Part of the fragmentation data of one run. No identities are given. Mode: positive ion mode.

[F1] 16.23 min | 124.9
+++ > 50 %:
106.9
++ 10–50 %:
82.8 96.9 124.9
+ ≤ 10 %:
68.9 79.0 80.9

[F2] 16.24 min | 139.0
+++ > 50 %:
120.9
++ 10–50 %:
92.9 94.9 96.9 97.8 111.0 138.8
+ ≤ 10 %:
68.8 80.8 118.3

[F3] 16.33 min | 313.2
+++ > 50 %:
295.2
++ 10–50 %:
168.9 181.0 182.9 197.1 198.9 226.8 239.0 252.0 254.4 255.1 267.1 268.3 269.0 272.0 277.2 282.2 284.1 285.0 303.9
+ ≤ 10 %:
109.0 138.9 156.9 172.9 195.0 201.2 205.3 207.0 230.9 249.2 250.6 252.9 257.2 266.1 271.1 296.5

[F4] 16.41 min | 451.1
+++ > 50 %:
281.1 415.2 433.2
++ 10–50 %:
261.0 263.2 279.0 287.2 289.2 339.2 369.3 397.2
+ ≤ 10 %:
235.0 247.1 291.2 297.2 299.3 301.2 302.4 303.3 305.2 321.1 327.1 338.5 341.2 379.1 387.3 393.3 423.3

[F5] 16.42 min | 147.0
+++ > 50 %:
105.7
++ 10–50 %:
105.1 118.9 129.0 146.9

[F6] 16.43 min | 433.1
+++ > 50 %:
415.2
++ 10–50 %:
261.2 263.2 279.1 305.1 365.1 397.2
+ ≤ 10 %:
225.1 237.0 281.1 287.2 289.3 291.0 307.2 309.1 320.3 344.7 359.3 369.2 387.4

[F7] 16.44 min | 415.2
+++ > 50 %:
261.1 263.1 397.2
++ 10–50 %:
247.0 287.1 289.1 301.2 302.2 305.2 341.2 369.3 379.2
+ ≤ 10 %:
209.1 227.3 235.1 237.1 245.2 255.1 283.1 288.2 291.3 299.2 303.2 327.1 354.8 406.3

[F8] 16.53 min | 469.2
+++ > 50 %:
263.1
++ 10–50 %:
281.2 415.3 433.2 451.2
+ ≤ 10 %:
235.1 299.1 397.3

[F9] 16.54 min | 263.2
+++ > 50 %:
235.1 245.1
++ 10–50 %:
194.1 206.9 221.1 230.1 234.1 248.2 263.2
+ ≤ 10 %:
170.9 193.0 195.1 205.1 208.0 217.1 219.1 220.1

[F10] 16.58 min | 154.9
+++ > 50 %:
113.8
++ 10–50 %:
108.9 113.0 136.8
+ ≤ 10 %:
94.9 96.9 111.0 127.0

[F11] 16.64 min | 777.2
+++ > 50 %:
685.2 759.3
++ 10–50 %:
417.2 659.5 667.4
+ ≤ 10 %:
317.1 325.1 343.1 435.1 641.4 706.3

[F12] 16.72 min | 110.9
+++ > 50 %:
89.7 90.4
++ 10–50 %:
68.9 82.8 92.9 99.4 110.9
+ ≤ 10 %:
80.7 98.4

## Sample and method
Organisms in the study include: Echinacea purpurea, Withania somnifera, Actaea racemosa
Mass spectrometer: LTQ XL
Preparation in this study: Plant material and supplements extracted; some extracts fractionated by water-methanol steps; analysed by LC-MS/MS on an LTQ XL.
Material: aerial parts
Title: Analysis of botanicals and botanical supplements by LC-MS/MS-based molecular networking: approaches for annotating plant metabolites and authentication
